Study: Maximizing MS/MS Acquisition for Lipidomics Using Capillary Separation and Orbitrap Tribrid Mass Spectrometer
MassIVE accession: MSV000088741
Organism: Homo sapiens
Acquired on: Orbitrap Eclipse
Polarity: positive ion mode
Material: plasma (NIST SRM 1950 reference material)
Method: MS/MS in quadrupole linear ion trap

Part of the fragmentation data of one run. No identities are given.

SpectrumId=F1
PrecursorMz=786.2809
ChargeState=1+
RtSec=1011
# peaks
184.021 [100]
308.218 [62]
290.247 [40]
95.059 [29]
109.112 [17]
81.052 [17]
83.014 [15]
153.952 [9]
123.042 [8]
264.244 [8]
208.141 [8]
226.081 [7]
168.075 [6]
126.000 [6]
182.206 [6]
121.087 [5]
140.166 [4]
193.982 [4]
98.033 [4]
112.132 [4]

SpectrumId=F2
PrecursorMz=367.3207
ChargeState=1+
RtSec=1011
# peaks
311.247 [100]
197.072 [88]
255.043 [24]
57.037 [15]
83.027 [13]
95.108 [13]
97.059 [13]
349.277 [10]
69.021 [9]
243.950 [8]
80.999 [8]
109.091 [8]
71.057 [7]
121.031 [7]
123.146 [6]
55.026 [6]
293.299 [5]
85.028 [5]
58.901 [5]
67.038 [4]

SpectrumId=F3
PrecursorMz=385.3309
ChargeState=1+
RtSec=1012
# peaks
225.019 [100]
239.046 [41]
221.050 [34]
99.050 [27]
149.080 [25]
299.038 [24]
166.953 [17]
227.087 [17]
72.939 [16]
91.036 [14]
367.314 [13]
295.063 [12]
275.285 [11]
83.099 [11]
123.107 [11]
135.092 [11]
81.099 [11]
97.123 [10]
95.078 [10]
111.152 [9]
69.009 [9]
57.087 [8]
109.140 [7]
102.090 [7]
71.049 [7]
293.168 [6]
324.286 [6]
66.997 [6]
285.300 [5]
54.939 [5]
281.032 [5]
85.108 [5]
202.063 [5]
335.340 [4]

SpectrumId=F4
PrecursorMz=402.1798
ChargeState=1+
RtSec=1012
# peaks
99.073 [100]
226.119 [50]
296.107 [46]
171.161 [44]
225.070 [40]
239.932 [32]
99.954 [31]
239.052 [27]
347.210 [26]
300.078 [21]
221.033 [20]
149.134 [17]
222.118 [16]
295.108 [14]
185.151 [13]
166.994 [12]
119.070 [12]
313.919 [10]
91.036 [10]
385.231 [9]
80.981 [9]
291.207 [8]
73.067 [8]
123.129 [7]
314.226 [7]
313.207 [7]
227.978 [7]
95.108 [7]
128.963 [7]
136.964 [6]
73.969 [6]
221.750 [6]
121.051 [6]
143.133 [6]
138.856 [5]
299.157 [5]

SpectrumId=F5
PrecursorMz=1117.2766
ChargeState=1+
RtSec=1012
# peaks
552.964 [100]
634.879 [91]
510.857 [44]
525.806 [40]
468.726 [38]
441.763 [33]
426.668 [32]
633.954 [20]
483.938 [17]
384.750 [16]
467.993 [16]
356.688 [11]
551.976 [11]
425.767 [10]
526.339 [9]
524.982 [8]
482.745 [8]
158.988 [8]
399.017 [8]
509.859 [7]
398.472 [6]
635.291 [6]
540.159 [5]
457.771 [5]
631.284 [5]
469.691 [5]
397.797 [5]
399.863 [5]
427.041 [5]
442.167 [4]
484.862 [4]

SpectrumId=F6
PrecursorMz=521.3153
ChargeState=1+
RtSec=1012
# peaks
159.058 [100]
384.353 [89]
160.040 [74]
161.052 [70]
382.321 [49]
383.327 [40]
162.068 [18]
184.095 [16]
104.112 [11]
381.358 [9]
266.265 [7]
185.089 [4]
56.989 [4]

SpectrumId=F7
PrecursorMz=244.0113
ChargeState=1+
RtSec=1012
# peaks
83.039 [100]
54.983 [81]
73.029 [28]
159.930 [23]
226.181 [8]
188.080 [8]
56.960 [7]
102.059 [6]
97.058 [5]
69.006 [5]
111.983 [5]
103.060 [5]
85.035 [5]
184.019 [5]
215.813 [5]
131.851 [5]
216.123 [5]
80.960 [4]

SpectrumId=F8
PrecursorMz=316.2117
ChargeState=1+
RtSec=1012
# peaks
216.094 [100]
102.063 [31]
176.060 [28]
123.127 [25]
56.954 [18]
85.044 [15]
81.055 [15]
83.014 [13]
253.250 [12]
159.000 [12]
95.077 [11]
97.008 [11]
54.961 [11]
109.023 [10]
139.097 [9]
150.911 [9]
226.994 [9]
150.107 [8]
70.937 [7]
140.054 [7]
69.029 [6]
118.932 [6]
137.159 [6]
111.087 [6]
221.212 [5]
298.249 [5]
259.959 [5]
115.121 [5]
257.142 [5]
203.937 [5]
144.024 [5]
91.083 [4]
148.959 [4]
84.117 [4]
203.099 [4]
58.000 [4]

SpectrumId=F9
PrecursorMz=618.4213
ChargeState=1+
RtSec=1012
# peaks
184.083 [100]
118.105 [90]
455.256 [58]
75.979 [36]
213.162 [31]
159.024 [25]
101.029 [22]
174.977 [16]
117.004 [11]
359.049 [11]
583.339 [11]
72.030 [10]
184.965 [10]
427.371 [10]
133.102 [9]
469.311 [9]
305.928 [8]
411.396 [8]
143.115 [8]
193.108 [8]
477.751 [8]
299.328 [8]
403.255 [7]
141.965 [7]
116.094 [7]
341.263 [7]
353.257 [6]
83.096 [6]
385.253 [6]
225.941 [6]
426.966 [6]
434.076 [6]
428.045 [6]
102.063 [5]
600.549 [5]
453.553 [5]

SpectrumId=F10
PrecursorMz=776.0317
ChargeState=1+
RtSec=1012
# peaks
468.871 [100]
254.164 [92]
280.213 [90]
510.930 [89]
514.819 [84]
426.738 [79]
715.970 [69]
579.018 [68]
384.748 [63]
356.798 [47]
606.135 [41]
591.996 [39]
543.082 [36]
184.189 [33]
441.852 [27]
483.885 [27]
542.694 [26]
95.027 [25]
81.035 [22]
85.101 [22]
109.105 [20]
716.467 [19]
262.278 [17]
97.125 [17]
526.901 [16]
159.110 [16]
399.847 [16]
485.027 [16]
424.917 [15]
298.139 [15]
467.875 [15]
123.119 [15]
564.735 [14]
83.028 [14]
605.758 [13]
534.126 [13]

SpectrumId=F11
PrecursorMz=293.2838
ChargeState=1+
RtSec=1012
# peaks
122.974 [100]
149.026 [90]
100.953 [77]
57.017 [36]
275.225 [36]
94.997 [32]
83.067 [29]
69.028 [27]
97.018 [25]
71.061 [25]
81.075 [25]
135.124 [24]
109.111 [22]
121.065 [20]
111.035 [15]
107.120 [15]
84.978 [14]
197.095 [13]
209.098 [11]
67.078 [11]
58.983 [10]
55.062 [10]
237.113 [10]
163.002 [9]
151.013 [9]
125.128 [9]
177.139 [8]
181.149 [7]
165.015 [7]
193.217 [7]
223.064 [7]
202.112 [7]
101.937 [6]
219.143 [6]
93.000 [6]
263.981 [6]

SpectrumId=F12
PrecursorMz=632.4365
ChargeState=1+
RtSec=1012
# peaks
132.058 [100]
184.116 [71]
89.994 [55]
469.198 [11]
86.120 [7]
89.026 [6]
133.069 [6]
185.085 [6]
589.269 [5]
175.070 [5]
114.067 [4]
381.110 [4]
383.877 [4]
213.068 [4]
369.139 [4]
147.053 [4]

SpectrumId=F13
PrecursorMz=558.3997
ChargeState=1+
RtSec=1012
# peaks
58.958 [100]
541.425 [42]
307.039 [37]
412.048 [23]
120.949 [22]
499.270 [20]
531.666 [17]
209.160 [16]
523.595 [12]
297.831 [11]
302.998 [11]
104.072 [11]
412.443 [10]
81.037 [10]
72.902 [9]
228.180 [9]
432.742 [9]
95.124 [9]
82.955 [9]
468.774 [9]
418.099 [8]
411.326 [8]
186.921 [8]
334.955 [8]
314.700 [8]
164.944 [7]
415.218 [7]
513.489 [7]
155.171 [7]
506.544 [7]
132.997 [7]
295.272 [7]
170.910 [6]
200.987 [6]
289.229 [6]
496.579 [6]

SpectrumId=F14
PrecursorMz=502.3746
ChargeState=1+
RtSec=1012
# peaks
159.025 [100]
382.286 [66]
160.006 [36]
381.407 [12]
266.225 [7]
56.963 [4]
308.331 [4]

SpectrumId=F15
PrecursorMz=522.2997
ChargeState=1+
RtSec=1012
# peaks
184.032 [100]
104.121 [72]
286.279 [47]
504.376 [17]
161.084 [5]

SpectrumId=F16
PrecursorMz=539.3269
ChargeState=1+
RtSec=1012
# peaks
522.343 [100]
183.967 [18]
159.119 [14]
339.223 [14]
485.338 [13]
479.302 [12]
104.100 [11]
503.365 [9]
302.113 [8]
111.098 [8]
356.980 [8]
463.456 [7]
223.096 [6]
521.372 [6]
300.940 [6]
135.090 [6]
289.078 [6]
300.184 [6]
56.951 [5]
133.146 [5]
457.173 [5]
95.081 [5]
149.017 [5]
338.127 [5]
287.134 [5]
333.314 [5]
107.063 [5]
411.250 [5]
231.097 [5]
317.957 [4]
504.334 [4]
299.873 [4]
130.976 [4]
115.064 [4]

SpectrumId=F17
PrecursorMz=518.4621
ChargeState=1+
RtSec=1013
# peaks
381.680 [100]
381.057 [63]
159.179 [55]
266.001 [16]
441.322 [16]

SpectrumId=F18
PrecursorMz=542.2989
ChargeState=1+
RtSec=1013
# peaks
483.274 [100]
104.111 [55]
89.086 [50]
133.099 [44]
329.267 [27]
328.230 [27]
134.169 [22]
177.106 [15]
90.056 [13]
184.044 [13]
327.124 [12]
86.114 [10]
147.039 [8]
135.126 [7]
178.053 [6]
337.328 [5]
90.907 [5]
524.354 [5]
239.180 [5]

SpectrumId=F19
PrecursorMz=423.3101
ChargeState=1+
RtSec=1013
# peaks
363.273 [100]
307.272 [99]
95.111 [68]
109.114 [59]
265.263 [59]
81.033 [55]
287.184 [39]
123.131 [37]
83.059 [36]
405.196 [36]
137.137 [33]
66.910 [33]
367.256 [31]
127.114 [30]
97.123 [30]
149.014 [30]
68.987 [29]
151.089 [29]
135.013 [28]
247.243 [26]
70.995 [25]
111.118 [21]
84.957 [21]
125.115 [20]
387.255 [20]
289.286 [19]
56.927 [16]
113.110 [15]
251.179 [15]
349.154 [15]
163.098 [14]
98.978 [14]
164.999 [14]
209.170 [14]
161.027 [13]
179.185 [12]

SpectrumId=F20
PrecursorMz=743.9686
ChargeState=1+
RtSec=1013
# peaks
620.770 [100]
538.952 [94]
496.821 [75]
511.970 [73]
469.691 [42]
441.776 [30]
455.126 [29]
427.191 [24]
470.038 [23]
184.000 [23]
413.001 [21]
242.236 [21]
355.011 [20]
248.055 [20]
578.653 [19]
495.876 [18]
385.003 [18]
497.170 [17]
537.315 [17]
427.742 [17]
525.876 [15]
441.399 [14]
702.020 [14]
372.861 [14]
543.890 [13]
399.177 [12]
574.009 [11]
546.703 [11]
266.088 [11]
591.886 [10]
86.047 [10]
429.097 [10]
619.840 [10]
356.934 [10]
484.787 [9]
227.265 [9]

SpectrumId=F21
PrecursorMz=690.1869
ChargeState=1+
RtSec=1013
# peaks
184.094 [100]
185.055 [27]
119.097 [19]
212.191 [13]
96.132 [11]
521.936 [10]
133.006 [7]
109.104 [7]
468.917 [6]
150.969 [6]
673.542 [5]
369.006 [5]
194.145 [5]
528.679 [5]
492.283 [4]
533.126 [4]
323.349 [4]
507.893 [4]
231.169 [4]

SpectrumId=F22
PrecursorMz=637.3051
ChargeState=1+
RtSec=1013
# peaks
582.290 [100]
526.175 [37]
183.985 [20]
525.255 [16]
581.244 [13]
582.859 [8]
393.046 [7]
394.139 [7]
336.988 [5]
470.077 [5]
338.011 [4]

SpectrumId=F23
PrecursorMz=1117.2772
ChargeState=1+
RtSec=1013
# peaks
635.890 [100]
553.990 [98]
526.689 [80]
426.815 [54]
483.772 [52]
553.202 [50]
510.918 [50]
484.892 [48]
634.872 [47]
510.557 [43]
525.854 [35]
554.349 [35]
552.788 [34]
357.722 [29]
468.715 [25]
512.006 [23]
590.910 [23]
427.869 [22]
352.824 [21]
546.442 [20]
425.782 [19]
415.753 [18]
104.132 [18]
1046.191 [16]
606.533 [16]
216.956 [16]
635.370 [16]
384.704 [15]
469.737 [14]
465.066 [13]
86.059 [13]
911.441 [13]
399.834 [13]
592.874 [12]
356.741 [11]
442.268 [11]

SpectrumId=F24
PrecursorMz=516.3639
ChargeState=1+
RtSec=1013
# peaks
102.135 [100]
499.264 [56]
123.086 [48]
238.956 [47]
458.254 [43]
220.936 [35]
285.207 [34]
284.851 [34]
379.188 [34]
225.077 [30]
433.301 [29]
485.112 [25]
81.092 [21]
202.027 [19]
135.014 [19]
216.130 [18]
202.935 [18]
481.318 [17]
121.091 [17]
313.069 [17]
457.281 [17]
461.136 [17]
385.078 [17]
84.058 [16]
90.975 [16]
445.445 [16]
184.112 [16]
166.178 [15]
446.041 [15]
311.026 [15]
473.338 [14]
450.801 [13]
118.983 [13]
312.283 [11]
97.031 [11]
293.017 [11]

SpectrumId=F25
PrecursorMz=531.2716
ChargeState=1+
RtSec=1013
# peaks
473.240 [100]
119.133 [88]
104.089 [71]
159.029 [55]
381.328 [51]
184.052 [42]
255.080 [31]
120.014 [29]
105.054 [18]
186.006 [17]
371.272 [16]
133.053 [16]
327.264 [15]
74.002 [14]
185.015 [14]
514.389 [13]
455.283 [13]
339.248 [11]
391.255 [10]
227.258 [10]
86.048 [10]
311.144 [9]
265.194 [8]
497.245 [8]
461.090 [6]
476.347 [6]
147.064 [5]
496.357 [5]
209.198 [5]
123.048 [5]
260.945 [5]
124.955 [5]
191.037 [5]
472.242 [5]
237.237 [5]
285.092 [4]

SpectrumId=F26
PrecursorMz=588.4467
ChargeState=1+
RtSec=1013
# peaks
89.068 [100]
88.105 [99]
133.100 [64]
441.305 [55]
427.310 [50]
291.238 [48]
317.086 [36]
573.304 [34]
453.374 [33]
231.061 [33]
247.230 [29]
165.057 [28]
184.012 [26]
177.103 [23]
381.286 [23]
120.982 [23]
159.056 [22]
531.090 [19]
104.008 [19]
146.888 [19]
265.143 [18]
111.022 [18]
313.316 [18]
185.118 [17]
71.089 [17]
441.772 [14]
335.222 [13]
203.085 [13]
85.025 [13]
128.926 [12]
171.114 [12]
308.233 [11]
213.201 [11]
115.115 [10]
189.156 [10]
134.942 [10]

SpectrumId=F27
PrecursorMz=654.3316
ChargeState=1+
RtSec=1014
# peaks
581.308 [100]
637.349 [68]
525.224 [19]
184.099 [5]
594.398 [4]

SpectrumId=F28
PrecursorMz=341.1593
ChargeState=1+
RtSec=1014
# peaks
72.982 [100]
99.017 [99]
91.024 [91]
285.136 [50]
56.935 [47]
95.126 [39]
325.039 [36]
284.190 [33]
109.049 [31]
323.187 [29]
97.071 [26]
81.075 [22]
69.043 [21]
54.977 [21]
71.073 [20]
85.091 [18]
283.254 [18]
253.244 [15]
123.075 [15]
177.058 [15]
111.129 [12]
149.181 [12]
305.215 [11]
121.115 [10]
281.348 [9]
125.086 [8]
271.132 [8]
137.078 [8]
67.003 [8]
102.099 [7]
57.956 [7]
147.024 [6]
151.109 [6]
297.124 [6]
145.051 [6]
201.178 [6]

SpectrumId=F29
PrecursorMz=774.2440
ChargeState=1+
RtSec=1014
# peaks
252.193 [100]
278.263 [34]
296.306 [31]
184.095 [29]
253.163 [25]
756.258 [9]
239.056 [8]
123.053 [7]
109.067 [5]
235.235 [5]
224.980 [5]
80.998 [5]
466.929 [5]
168.144 [4]
214.147 [4]
95.104 [4]
713.969 [4]
508.704 [4]
221.215 [4]

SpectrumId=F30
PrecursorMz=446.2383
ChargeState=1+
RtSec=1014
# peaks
299.327 [100]
411.319 [86]
99.042 [41]
359.976 [35]
187.097 [30]
297.370 [29]
67.045 [13]
123.129 [12]
203.125 [12]
359.011 [11]
204.186 [11]
90.980 [11]
112.996 [10]
102.136 [9]
73.080 [9]
284.847 [8]
81.072 [8]
342.106 [7]
149.000 [7]
335.230 [7]
142.019 [6]
119.069 [6]
85.039 [6]
205.162 [6]
412.669 [6]
202.132 [6]
356.048 [5]
56.957 [5]
185.137 [5]
71.069 [4]

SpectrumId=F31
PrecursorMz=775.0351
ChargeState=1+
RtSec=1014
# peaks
253.279 [100]
252.244 [55]
509.848 [35]
239.129 [23]
123.051 [22]
279.243 [22]
254.077 [19]
383.945 [18]
297.188 [18]
426.276 [14]
541.759 [14]
467.886 [13]
577.909 [13]
513.749 [12]
278.129 [12]
202.167 [12]
296.013 [11]
425.784 [11]
597.266 [11]
714.942 [10]
604.880 [10]
236.153 [9]
398.657 [9]
562.927 [8]
167.046 [8]
168.145 [8]
224.917 [8]
240.020 [8]
715.298 [8]
514.911 [8]
216.249 [7]
221.083 [7]
81.011 [7]
86.003 [7]
485.222 [7]
298.968 [7]

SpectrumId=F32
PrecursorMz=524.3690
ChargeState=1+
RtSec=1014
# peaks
184.114 [100]
185.044 [44]
186.032 [30]

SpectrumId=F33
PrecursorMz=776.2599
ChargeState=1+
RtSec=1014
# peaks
254.231 [100]
280.236 [69]
510.872 [20]
514.853 [16]
95.019 [13]
237.230 [12]
262.177 [11]
184.049 [11]
605.853 [11]
468.927 [10]
208.187 [9]
542.896 [9]
109.141 [9]
253.135 [9]
427.007 [7]
81.074 [7]
240.183 [6]
578.855 [6]
716.287 [6]
399.757 [6]
83.009 [5]
384.650 [5]
426.693 [4]
84.983 [4]
107.060 [4]
135.115 [4]
715.752 [4]
441.942 [4]
121.137 [4]

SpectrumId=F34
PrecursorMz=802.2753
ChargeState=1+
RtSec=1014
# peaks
307.221 [100]
196.109 [56]
242.038 [48]
306.367 [43]
283.301 [34]
197.161 [31]
243.108 [30]
325.361 [29]
184.069 [27]
284.271 [25]
281.227 [24]
199.146 [24]
198.070 [23]
98.063 [21]
289.307 [21]
262.243 [21]
743.163 [20]
265.246 [20]
324.263 [20]
679.567 [19]
325.004 [19]
299.143 [19]
97.054 [16]
121.160 [15]
81.063 [14]
123.042 [14]
136.061 [13]
81.974 [13]
723.896 [13]
161.151 [13]
201.246 [12]
325.837 [12]
125.076 [11]
124.136 [11]
224.259 [11]
125.967 [10]

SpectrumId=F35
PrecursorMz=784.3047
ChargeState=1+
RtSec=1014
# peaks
310.348 [100]
184.087 [52]
306.247 [25]
267.275 [10]
109.131 [8]
127.004 [7]
97.076 [6]
81.097 [6]
123.061 [5]
83.108 [5]
263.170 [5]
111.108 [5]
249.180 [4]
292.312 [4]

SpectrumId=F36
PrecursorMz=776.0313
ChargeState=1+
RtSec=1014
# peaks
142.051 [100]
238.294 [67]
580.915 [51]
80.980 [49]
544.933 [48]
512.875 [46]
95.062 [45]
109.059 [45]
489.922 [45]
282.214 [43]
428.743 [37]
104.994 [33]
122.952 [31]
183.914 [30]
83.027 [30]
760.013 [29]
256.256 [27]
386.786 [24]
386.463 [23]
470.771 [23]
200.029 [22]
255.167 [22]
516.908 [22]
87.978 [21]
718.179 [21]
392.997 [20]
574.623 [19]
137.177 [18]
742.115 [18]
555.435 [17]
400.696 [16]
725.155 [16]
469.136 [15]
471.148 [15]
534.426 [15]
586.974 [15]

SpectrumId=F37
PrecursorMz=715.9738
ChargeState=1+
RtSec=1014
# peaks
384.794 [100]
510.952 [78]
514.778 [75]
468.670 [71]
578.925 [68]
605.991 [56]
441.757 [53]
184.005 [46]
542.956 [42]
469.023 [36]
427.053 [35]
400.840 [31]
356.969 [28]
592.077 [26]
210.158 [26]
399.803 [25]
515.845 [23]
536.863 [23]
565.030 [23]
487.392 [22]
495.836 [21]
484.105 [19]
511.460 [18]
564.067 [17]
121.150 [17]
399.480 [17]
698.426 [16]
371.795 [15]
606.406 [14]
551.750 [14]
383.800 [14]
472.656 [13]
523.069 [12]
542.552 [12]
425.870 [11]
663.153 [11]

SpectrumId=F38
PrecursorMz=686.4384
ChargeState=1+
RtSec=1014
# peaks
184.043 [100]
571.598 [17]
686.432 [13]
503.375 [11]
627.395 [6]
230.174 [5]
360.979 [5]
355.010 [5]
86.084 [5]
359.014 [4]

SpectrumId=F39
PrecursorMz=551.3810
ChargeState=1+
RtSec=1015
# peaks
492.374 [100]
104.135 [59]
239.025 [12]
240.094 [11]
221.104 [9]
146.928 [8]
86.088 [8]
224.989 [7]
370.140 [6]
222.139 [5]
296.177 [5]
299.061 [4]
346.372 [4]
300.008 [4]

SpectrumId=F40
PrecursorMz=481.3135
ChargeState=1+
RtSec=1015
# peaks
104.130 [100]
422.291 [29]
184.042 [19]
89.061 [11]
133.056 [9]
283.209 [9]
86.091 [5]
